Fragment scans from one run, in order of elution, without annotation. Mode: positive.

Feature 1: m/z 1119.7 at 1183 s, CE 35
- very strong [above 50% of base peak]: 1091.8, 1088.2, 893.5
- strong [15-50%]: 1101.5, 960.3, 849.4, 679.3

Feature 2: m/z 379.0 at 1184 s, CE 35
- very strong [above 50% of base peak]: 311.0
- strong [15-50%]: 310.0

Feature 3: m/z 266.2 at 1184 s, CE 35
- very strong [above 50% of base peak]: 238.0, 202.1
- strong [15-50%]: 251.0, 204.1
- medium [4-15%]: 250.1, 249.1, 248.1, 222.9, 174.1, 166.0

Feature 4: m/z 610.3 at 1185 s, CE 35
- very strong [above 50% of base peak]: 448.2, 397.3
- strong [15-50%]: 577.3, 449.2, 398.4
- medium [4-15%]: 578.3, 436.2, 368.2, 365.3, 195.0

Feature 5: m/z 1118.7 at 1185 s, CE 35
- very strong [above 50% of base peak]: 1101.6, 1053.9, 650.3
- strong [15-50%]: 1089.2, 1066.2, 1029.2

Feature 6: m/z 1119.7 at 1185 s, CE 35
- very strong [above 50% of base peak]: 1091.8, 700.3
- strong [15-50%]: 969.5

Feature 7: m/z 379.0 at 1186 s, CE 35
- very strong [above 50% of base peak]: 311.0
- strong [15-50%]: 310.0

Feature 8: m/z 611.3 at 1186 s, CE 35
- very strong [above 50% of base peak]: 449.2, 398.2
- strong [15-50%]: 579.3, 578.3, 450.2, 448.2, 399.2, 397.3
- medium [4-15%]: 437.1, 366.2

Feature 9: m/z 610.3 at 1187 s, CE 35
- very strong [above 50% of base peak]: 448.2, 397.2
- strong [15-50%]: 577.3, 449.3, 398.3, 195.1
- medium [4-15%]: 436.2, 368.2, 365.2, 236.2

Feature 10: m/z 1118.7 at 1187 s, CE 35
- very strong [above 50% of base peak]: 818.4, 682.0
- strong [15-50%]: 1101.4, 950.6, 935.1, 649.3, 484.9, 357.5

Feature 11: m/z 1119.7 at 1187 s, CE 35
- very strong [above 50% of base peak]: 1087.2, 1026.4, 667.5
- strong [15-50%]: 1101.2, 956.9, 889.3, 676.2, 511.4, 426.3
- medium [4-15%]: 1081.6

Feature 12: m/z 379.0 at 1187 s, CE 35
- very strong [above 50% of base peak]: 311.0
- strong [15-50%]: 310.0

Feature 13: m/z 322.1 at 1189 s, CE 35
- very strong [above 50% of base peak]: 146.1
- strong [15-50%]: 304.1
- medium [4-15%]: 286.0, 276.1
- weak [below 4%]: 258.1

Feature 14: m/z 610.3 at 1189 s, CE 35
- very strong [above 50% of base peak]: 448.2, 397.3
- strong [15-50%]: 577.3, 449.2, 398.3
- medium [4-15%]: 578.3, 436.2, 368.2, 365.3, 195.1

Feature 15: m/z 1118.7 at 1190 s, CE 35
- very strong [above 50% of base peak]: 1085.6
- strong [15-50%]: 1091.5, 765.1
- medium [4-15%]: 910.6, 661.4, 658.7

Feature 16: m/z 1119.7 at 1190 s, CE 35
- very strong [above 50% of base peak]: 1087.1
- strong [15-50%]: 1091.6, 1079.0, 1063.0, 668.7, 647.5, 485.4
- medium [4-15%]: 1075.4, 1055.2, 1008.8

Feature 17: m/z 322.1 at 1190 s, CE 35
- very strong [above 50% of base peak]: 146.1
- strong [15-50%]: 304.1
- medium [4-15%]: 286.2, 276.1
- weak [below 4%]: 258.1

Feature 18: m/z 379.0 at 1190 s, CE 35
- very strong [above 50% of base peak]: 311.0
- strong [15-50%]: 310.0

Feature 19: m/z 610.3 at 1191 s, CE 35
- very strong [above 50% of base peak]: 448.2, 397.3
- strong [15-50%]: 577.3, 449.2, 398.3
- medium [4-15%]: 436.2, 368.2, 365.3, 236.2, 195.1

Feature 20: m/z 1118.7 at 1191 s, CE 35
- very strong [above 50% of base peak]: 951.1

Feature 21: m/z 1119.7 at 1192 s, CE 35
- very strong [above 50% of base peak]: 1102.0, 1032.4, 992.8, 962.8, 856.6
- strong [15-50%]: 1101.0, 910.0

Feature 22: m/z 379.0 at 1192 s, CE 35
- very strong [above 50% of base peak]: 311.0
- strong [15-50%]: 310.0

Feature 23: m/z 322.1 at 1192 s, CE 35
- very strong [above 50% of base peak]: 146.1
- strong [15-50%]: 304.1
- medium [4-15%]: 286.1, 276.0
- weak [below 4%]: 258.1, 226.1

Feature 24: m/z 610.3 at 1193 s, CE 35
- very strong [above 50% of base peak]: 448.2, 397.2
- strong [15-50%]: 577.3, 449.3, 398.3
- medium [4-15%]: 578.3, 436.1, 368.2, 365.2, 195.2

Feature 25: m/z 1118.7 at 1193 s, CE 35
- very strong [above 50% of base peak]: 1078.1, 1044.0
- strong [15-50%]: 762.8, 577.4, 569.0, 566.2, 559.3

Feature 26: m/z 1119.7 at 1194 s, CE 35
- very strong [above 50% of base peak]: 1087.3
- strong [15-50%]: 962.8

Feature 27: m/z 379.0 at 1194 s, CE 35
- very strong [above 50% of base peak]: 310.9
- strong [15-50%]: 310.0

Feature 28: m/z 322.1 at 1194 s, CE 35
- very strong [above 50% of base peak]: 146.1
- strong [15-50%]: 304.1
- medium [4-15%]: 286.1, 276.1
- weak [below 4%]: 258.1

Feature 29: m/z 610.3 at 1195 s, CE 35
- very strong [above 50% of base peak]: 448.2, 397.2
- strong [15-50%]: 577.3, 449.2, 398.3
- medium [4-15%]: 578.4, 436.2, 368.3, 365.2, 195.2

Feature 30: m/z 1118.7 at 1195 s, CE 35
- very strong [above 50% of base peak]: 1087.1
- strong [15-50%]: 1100.2, 1046.5, 706.5, 577.8, 440.4
- medium [4-15%]: 1060.6

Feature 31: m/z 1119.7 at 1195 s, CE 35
- very strong [above 50% of base peak]: 1087.2, 1052.9, 1041.4, 1007.7, 742.9
- strong [15-50%]: 987.5, 921.7, 896.3, 871.3, 648.5

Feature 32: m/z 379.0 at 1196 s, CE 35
- very strong [above 50% of base peak]: 311.0
- strong [15-50%]: 310.0

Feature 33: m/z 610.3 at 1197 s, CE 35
- very strong [above 50% of base peak]: 448.2, 397.3
- strong [15-50%]: 577.3, 449.3, 398.3, 195.1
- medium [4-15%]: 578.2, 436.1, 368.2, 365.3

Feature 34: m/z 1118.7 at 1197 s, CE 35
- very strong [above 50% of base peak]: 1078.7, 1072.7, 1069.8, 1052.5
- strong [15-50%]: 1086.6, 804.5, 739.5, 644.2
- medium [4-15%]: 1089.9

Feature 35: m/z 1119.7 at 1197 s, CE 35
- very strong [above 50% of base peak]: 868.8, 668.4
- strong [15-50%]: 1039.2, 896.3, 796.2
- medium [4-15%]: 957.2, 782.3

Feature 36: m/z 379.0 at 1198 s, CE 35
- very strong [above 50% of base peak]: 310.9
- strong [15-50%]: 309.9

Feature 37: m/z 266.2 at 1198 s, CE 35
- very strong [above 50% of base peak]: 238.0
- strong [15-50%]: 251.1, 202.1
- medium [4-15%]: 250.0, 248.1, 239.1, 222.9, 174.1, 167.2, 166.0

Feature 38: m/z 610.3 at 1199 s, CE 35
- very strong [above 50% of base peak]: 448.2, 397.3
- strong [15-50%]: 577.3, 449.2, 398.4
- medium [4-15%]: 578.3, 436.2, 368.3, 365.3, 195.1

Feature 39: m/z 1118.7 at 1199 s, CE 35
- very strong [above 50% of base peak]: 1089.8, 1077.2, 971.0, 956.3, 819.7
- strong [15-50%]: 1077.8, 1008.4, 667.0, 609.1

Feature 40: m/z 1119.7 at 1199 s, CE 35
- very strong [above 50% of base peak]: 1047.9, 1037.8, 957.6, 932.9, 753.6
- strong [15-50%]: 968.8, 739.3, 584.3
- medium [4-15%]: 957.0

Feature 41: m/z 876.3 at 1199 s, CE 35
- very strong [above 50% of base peak]: 531.1, 369.1
- strong [15-50%]: 351.1
- medium [4-15%]: 651.9, 530.5
- weak [below 4%]: 754.7, 439.1, 346.0, 291.0

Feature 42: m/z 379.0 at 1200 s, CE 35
- very strong [above 50% of base peak]: 311.0
- strong [15-50%]: 310.0

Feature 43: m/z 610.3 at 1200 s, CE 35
- very strong [above 50% of base peak]: 448.2, 397.2
- strong [15-50%]: 577.3, 449.2, 436.1, 398.2, 195.1
- medium [4-15%]: 578.4, 368.2, 365.2

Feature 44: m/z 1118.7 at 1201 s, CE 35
- very strong [above 50% of base peak]: 1074.5, 877.3, 697.0
- strong [15-50%]: 956.4, 894.2, 586.3
- medium [4-15%]: 845.4

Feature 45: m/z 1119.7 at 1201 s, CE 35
- very strong [above 50% of base peak]: 1098.6, 1065.3
- strong [15-50%]: 1077.7, 1071.4, 906.1, 869.2, 778.2, 645.1
- medium [4-15%]: 609.4

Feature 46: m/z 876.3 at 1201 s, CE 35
- very strong [above 50% of base peak]: 530.9, 369.1
- strong [15-50%]: 351.2
- medium [4-15%]: 652.0, 439.2
- weak [below 4%]: 801.1, 350.5, 345.9

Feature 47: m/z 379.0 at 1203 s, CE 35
- very strong [above 50% of base peak]: 311.0
- strong [15-50%]: 310.0

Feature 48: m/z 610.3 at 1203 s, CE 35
- very strong [above 50% of base peak]: 448.2, 397.3
- strong [15-50%]: 577.3, 449.2, 398.3
- medium [4-15%]: 578.4, 436.1, 368.1, 365.2, 195.2

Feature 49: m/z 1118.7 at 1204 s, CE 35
- very strong [above 50% of base peak]: 1032.1, 985.9, 956.6, 882.3, 666.9
- strong [15-50%]: 1027.9, 957.2, 598.3, 523.2, 516.6

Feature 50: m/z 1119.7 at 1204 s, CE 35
- very strong [above 50% of base peak]: 1101.4, 1055.5, 872.9, 773.5, 650.9
- strong [15-50%]: 1060.4, 792.5, 735.2, 690.7, 555.2

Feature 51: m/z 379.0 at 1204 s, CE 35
- very strong [above 50% of base peak]: 311.0
- strong [15-50%]: 310.0

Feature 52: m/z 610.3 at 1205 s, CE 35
- very strong [above 50% of base peak]: 448.2, 397.3
- strong [15-50%]: 577.2, 449.2, 398.2
- medium [4-15%]: 578.4, 436.1, 368.2, 365.2, 195.1

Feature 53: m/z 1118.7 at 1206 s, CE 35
- very strong [above 50% of base peak]: 956.4
- strong [15-50%]: 546.5, 502.1
- medium [4-15%]: 1020.6, 904.6
- weak [below 4%]: 957.1

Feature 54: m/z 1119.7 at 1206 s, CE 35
- very strong [above 50% of base peak]: 1082.8, 970.3, 789.1
- strong [15-50%]: 1053.1, 959.0, 939.3, 817.4, 737.1
- medium [4-15%]: 894.7, 851.1

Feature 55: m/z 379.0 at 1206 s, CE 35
- very strong [above 50% of base peak]: 311.0
- strong [15-50%]: 310.0

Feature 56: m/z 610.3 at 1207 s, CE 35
- very strong [above 50% of base peak]: 448.2, 397.3
- strong [15-50%]: 577.2, 449.2, 398.3
- medium [4-15%]: 578.4, 436.1, 368.3, 365.2, 195.1

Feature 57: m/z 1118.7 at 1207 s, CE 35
- very strong [above 50% of base peak]: 1095.4, 956.3
- strong [15-50%]: 1085.4, 1082.8, 979.0, 971.7, 808.5, 629.0
- medium [4-15%]: 1087.2, 795.3

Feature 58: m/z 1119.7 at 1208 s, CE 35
- very strong [above 50% of base peak]: 1099.9
- strong [15-50%]: 1076.4, 1048.8, 956.2, 475.3
- medium [4-15%]: 632.1

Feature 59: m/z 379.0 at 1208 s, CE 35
- very strong [above 50% of base peak]: 311.0
- strong [15-50%]: 310.0

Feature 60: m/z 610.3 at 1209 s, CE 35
- very strong [above 50% of base peak]: 448.2, 397.2
- strong [15-50%]: 577.2, 449.3, 398.4, 195.1
- medium [4-15%]: 578.3, 436.2, 368.2, 365.3

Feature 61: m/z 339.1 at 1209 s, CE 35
- very strong [above 50% of base peak]: 147.1
- weak [below 4%]: 119.0

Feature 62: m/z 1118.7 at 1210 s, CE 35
- very strong [above 50% of base peak]: 987.3, 894.1
- strong [15-50%]: 908.2, 682.1
- medium [4-15%]: 453.3

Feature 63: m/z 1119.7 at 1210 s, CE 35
- very strong [above 50% of base peak]: 1091.5, 1083.2, 957.3, 925.1
- strong [15-50%]: 799.8

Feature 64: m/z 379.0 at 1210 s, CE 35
- very strong [above 50% of base peak]: 311.0
- strong [15-50%]: 310.0

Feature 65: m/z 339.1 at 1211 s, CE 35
- very strong [above 50% of base peak]: 147.0
- weak [below 4%]: 119.2

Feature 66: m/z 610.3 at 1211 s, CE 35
- very strong [above 50% of base peak]: 448.2, 397.2
- strong [15-50%]: 577.3, 449.3, 436.1, 398.2
- medium [4-15%]: 578.4, 368.2, 365.2, 195.1

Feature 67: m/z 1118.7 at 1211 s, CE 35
- very strong [above 50% of base peak]: 920.2, 610.4, 555.0
- strong [15-50%]: 1075.4, 956.6, 665.9, 563.4, 486.5
- medium [4-15%]: 908.2

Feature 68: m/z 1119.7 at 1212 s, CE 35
- very strong [above 50% of base peak]: 1101.1, 962.8, 960.8, 641.4, 599.0
- strong [15-50%]: 1088.6, 1057.3, 1046.4, 956.6, 610.5

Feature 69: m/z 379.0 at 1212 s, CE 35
- very strong [above 50% of base peak]: 311.0
- strong [15-50%]: 310.0

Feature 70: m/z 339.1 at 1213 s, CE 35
- very strong [above 50% of base peak]: 147.1
- weak [below 4%]: 119.1

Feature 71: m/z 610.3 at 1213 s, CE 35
- very strong [above 50% of base peak]: 448.3, 397.2
- strong [15-50%]: 577.3, 449.2, 398.3, 195.1
- medium [4-15%]: 578.3, 436.1, 368.2, 365.2

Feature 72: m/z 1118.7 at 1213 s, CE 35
- very strong [above 50% of base peak]: 1088.3, 951.0
- strong [15-50%]: 955.6, 742.7
- medium [4-15%]: 890.0

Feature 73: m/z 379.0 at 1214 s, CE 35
- very strong [above 50% of base peak]: 310.9
- strong [15-50%]: 309.9

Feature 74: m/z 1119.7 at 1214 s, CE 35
- very strong [above 50% of base peak]: 987.8, 775.0
- strong [15-50%]: 756.1, 586.6
- medium [4-15%]: 1092.7, 962.6, 956.4, 593.5

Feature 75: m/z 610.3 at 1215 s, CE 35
- very strong [above 50% of base peak]: 448.2, 397.3
- strong [15-50%]: 577.2, 449.2, 398.3, 195.1
- medium [4-15%]: 578.4, 436.1, 368.1, 365.2

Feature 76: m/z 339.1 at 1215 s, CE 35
- very strong [above 50% of base peak]: 147.1
- weak [below 4%]: 119.2

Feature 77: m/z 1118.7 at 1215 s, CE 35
- very strong [above 50% of base peak]: 1077.0, 956.2
- strong [15-50%]: 1074.8

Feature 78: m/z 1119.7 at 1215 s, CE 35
- very strong [above 50% of base peak]: 856.2
- strong [15-50%]: 803.1

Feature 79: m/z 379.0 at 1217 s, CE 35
- very strong [above 50% of base peak]: 311.0
- strong [15-50%]: 310.0

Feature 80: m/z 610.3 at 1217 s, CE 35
- very strong [above 50% of base peak]: 448.3, 397.2
- strong [15-50%]: 577.3, 449.3, 398.2
- medium [4-15%]: 578.3, 436.2, 368.2, 365.2, 195.1

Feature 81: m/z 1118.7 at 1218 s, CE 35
- very strong [above 50% of base peak]: 1100.6, 1056.2, 371.3
- strong [15-50%]: 1084.5, 937.5, 795.4, 788.6, 775.6, 470.4, 404.0

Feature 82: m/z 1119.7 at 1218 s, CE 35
- very strong [above 50% of base peak]: 706.4, 598.3
- strong [15-50%]: 998.3, 879.7, 667.5, 361.7

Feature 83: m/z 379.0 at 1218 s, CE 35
- very strong [above 50% of base peak]: 311.0
- strong [15-50%]: 310.0

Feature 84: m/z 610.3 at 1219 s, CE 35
- very strong [above 50% of base peak]: 448.2, 397.3
- strong [15-50%]: 577.2, 449.2, 436.0, 398.2
- medium [4-15%]: 578.3, 368.2, 365.3, 195.1

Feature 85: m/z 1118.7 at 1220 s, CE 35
- very strong [above 50% of base peak]: 1091.4
- strong [15-50%]: 885.9, 668.3, 667.2
- medium [4-15%]: 1100.6, 1070.0, 857.5, 852.7, 795.7, 666.0

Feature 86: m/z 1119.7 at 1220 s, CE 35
- very strong [above 50% of base peak]: 935.3, 682.1
- strong [15-50%]: 1104.8, 667.2

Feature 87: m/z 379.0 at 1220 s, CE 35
- very strong [above 50% of base peak]: 311.0
- strong [15-50%]: 310.0

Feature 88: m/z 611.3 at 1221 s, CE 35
- very strong [above 50% of base peak]: 449.2, 398.3
- strong [15-50%]: 578.3, 450.2, 448.2, 399.3, 397.3
- medium [4-15%]: 437.2, 366.3, 195.1

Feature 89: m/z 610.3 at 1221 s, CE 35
- very strong [above 50% of base peak]: 448.2, 397.2
- strong [15-50%]: 577.3, 449.2, 398.2, 195.1
- medium [4-15%]: 578.3, 436.1, 368.1, 365.2

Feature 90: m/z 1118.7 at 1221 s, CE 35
- very strong [above 50% of base peak]: 1091.8, 1002.7, 936.5
- strong [15-50%]: 1115.8

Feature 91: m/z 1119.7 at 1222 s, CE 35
- very strong [above 50% of base peak]: 1088.1
- strong [15-50%]: 1024.7, 957.2, 934.5, 867.3, 800.4

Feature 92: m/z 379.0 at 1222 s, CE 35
- very strong [above 50% of base peak]: 311.0
- strong [15-50%]: 310.0

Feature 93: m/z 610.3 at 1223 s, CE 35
- very strong [above 50% of base peak]: 448.2, 397.2
- strong [15-50%]: 577.3, 449.3, 436.2, 398.2
- medium [4-15%]: 368.2, 365.2, 236.2, 195.1

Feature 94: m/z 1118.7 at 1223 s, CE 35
- very strong [above 50% of base peak]: 1098.7, 1087.0, 1074.4, 1070.7, 922.3, 919.6, 838.2, 762.4, 569.0
- strong [15-50%]: 956.2

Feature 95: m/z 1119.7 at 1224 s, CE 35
- very strong [above 50% of base peak]: 1096.5, 1089.2
- strong [15-50%]: 1092.0, 1075.9, 1037.3, 992.6, 779.7
- medium [4-15%]: 1104.5, 1060.6, 781.2

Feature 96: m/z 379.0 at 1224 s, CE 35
- very strong [above 50% of base peak]: 311.0
- strong [15-50%]: 310.0

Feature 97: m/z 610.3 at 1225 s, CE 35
- very strong [above 50% of base peak]: 448.2, 397.3
- strong [15-50%]: 577.3, 449.3, 398.4
- medium [4-15%]: 578.4, 436.1, 368.2, 365.3, 195.1

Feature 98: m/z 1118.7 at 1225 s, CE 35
- very strong [above 50% of base peak]: 1099.2, 1061.1, 827.8, 651.0
- strong [15-50%]: 917.6, 740.0

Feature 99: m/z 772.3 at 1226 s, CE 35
- very strong [above 50% of base peak]: 715.3, 714.3, 655.3, 504.5
- strong [15-50%]: 754.5, 753.4, 701.0, 693.0, 642.0, 411.2

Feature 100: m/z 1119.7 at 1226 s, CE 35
- very strong [above 50% of base peak]: 1088.1, 991.6, 875.9, 795.6
- strong [15-50%]: 1101.7, 1092.5, 582.4, 422.6
- medium [4-15%]: 1010.1, 609.3
